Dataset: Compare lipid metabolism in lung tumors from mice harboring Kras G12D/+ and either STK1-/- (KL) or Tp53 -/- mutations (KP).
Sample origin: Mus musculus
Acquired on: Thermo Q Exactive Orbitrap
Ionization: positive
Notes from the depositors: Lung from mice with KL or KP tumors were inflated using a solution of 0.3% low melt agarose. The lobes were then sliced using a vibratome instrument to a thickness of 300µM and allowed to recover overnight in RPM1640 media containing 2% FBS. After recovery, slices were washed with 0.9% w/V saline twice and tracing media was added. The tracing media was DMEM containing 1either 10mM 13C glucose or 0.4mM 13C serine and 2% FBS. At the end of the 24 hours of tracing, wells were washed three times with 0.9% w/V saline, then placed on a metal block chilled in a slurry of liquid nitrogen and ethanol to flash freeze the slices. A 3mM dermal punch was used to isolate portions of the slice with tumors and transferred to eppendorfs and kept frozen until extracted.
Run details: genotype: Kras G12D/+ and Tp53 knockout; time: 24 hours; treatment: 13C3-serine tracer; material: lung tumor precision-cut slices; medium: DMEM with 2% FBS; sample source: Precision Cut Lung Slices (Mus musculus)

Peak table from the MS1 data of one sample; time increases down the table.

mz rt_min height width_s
1000.745 17.44 7.9e5 26
954.760 17.44 2.2e6 18
936.799 17.44 1.5e6 34
933.790 17.45 2.3e6 23
1424.393 17.45 1.5e6 13
1428.391 17.46 1.3e6 13
748.682 17.48 9.9e5 13
762.661 17.49 2.7e6 13
957.790 17.49 1.4e6 22
907.775 17.49 9.7e5 21
868.784 17.49 9.4e5 15
563.540 17.50 1.6e6 26
623.504 17.50 9.1e5 34
969.732 17.50 8.0e5 17
954.839 17.51 7.4e6 91
862.787 17.51 2.2e6 20
953.757 17.51 3.7e6 16
891.821 17.51 3.2e6 30
889.763 17.51 2.7e6 30
959.826 17.51 2.6e6 19
936.879 17.51 1.2e6 23
955.766 17.51 9.9e5 15
1031.874 17.51 8.2e5 20
564.543 17.52 7.1e5 21
940.832 17.53 1.3e6 26
786.661 17.54 1.1e6 9
824.771 17.54 8.0e5 17
935.855 17.54 7.3e5 18
916.907 17.54 7.1e5 14
890.818 17.55 4.4e6 34
958.822 17.55 3.2e6 21
913.762 17.55 9.1e5 21
937.802 17.55 8.2e5 32
782.724 17.56 2.1e6 17
864.766 17.56 8.8e5 10
960.829 17.56 8.2e5 20
937.882 17.56 6.7e5 24
856.776 17.57 3.7e6 17
702.624 17.57 8.8e5 21
961.832 17.57 8.2e5 18
696.666 17.58 4.4e6 21
943.844 17.58 9.4e5 21
871.794 17.58 8.5e5 9
951.817 17.59 3.1e6 24
933.867 17.59 9.6e5 14
935.747 17.60 1.7e6 15
858.755 17.60 1.5e6 22
903.744 17.60 1.1e6 21
943.706 17.60 9.4e5 15
928.737 17.60 8.6e5 12
1001.837 17.60 7.8e5 15
935.794 17.60 6.9e5 19
935.876 17.61 1.7e6 21
932.771 17.62 1.5e6 16
883.759 17.63 3.2e6 15
752.728 17.63 8.8e5 17
800.713 17.63 7.3e5 10
950.781 17.64 1.1e6 12
931.795 17.65 8.0e6 15
942.703 17.65 2.3e6 18
860.808 17.65 1.5e6 15
917.829 17.65 7.9e5 10
882.755 17.65 5.2e6 15
668.634 17.66 2.3e6 13
962.792 17.66 1.9e6 18
688.697 17.66 1.2e6 8
941.700 17.67 3.6e6 18
973.726 17.67 3.1e6 13
1202.336 17.68 2.2e6 9
701.621 17.69 1.6e6 23
847.749 17.70 1.2e6 10
1206.333 17.70 1.1e6 7
689.700 17.70 6.7e5 8
706.708 17.71 2.0e6 7
669.638 17.71 1.0e6 15
826.698 17.71 1.0e6 9
674.593 17.71 8.3e5 14
905.758 17.71 2.8e6 14
974.729 17.71 2.5e6 10
990.703 17.71 9.2e5 12
849.695 17.73 3.6e6 10
825.695 17.73 1.6e6 13
673.590 17.74 1.6e6 14
989.700 17.74 1.2e6 11
915.685 17.74 1.1e6 15
865.669 17.74 1.0e6 11
734.571 17.88 6.1e6 12
732.555 17.88 2.4e6 12
758.571 17.88 1.7e6 12
760.587 17.88 1.6e6 7
815.702 17.88 1.4e6 10
706.540 17.88 1.2e6 13
782.571 17.88 1.1e6 12
718.576 17.95 6.7e5 12
813.686 17.96 1.8e6 9
835.531 17.97 7.6e5 18
812.545 17.99 7.4e6 17
788.546 17.99 2.2e6 15
793.571 17.99 1.3e6 16
784.514 17.99 7.1e5 15
836.546 17.99 2.3e6 16
839.556 17.99 1.5e6 15
762.530 17.99 1.3e6 16
815.556 18.00 1.9e6 16
814.555 18.02 1.5e6 14
834.527 18.03 1.3e6 19
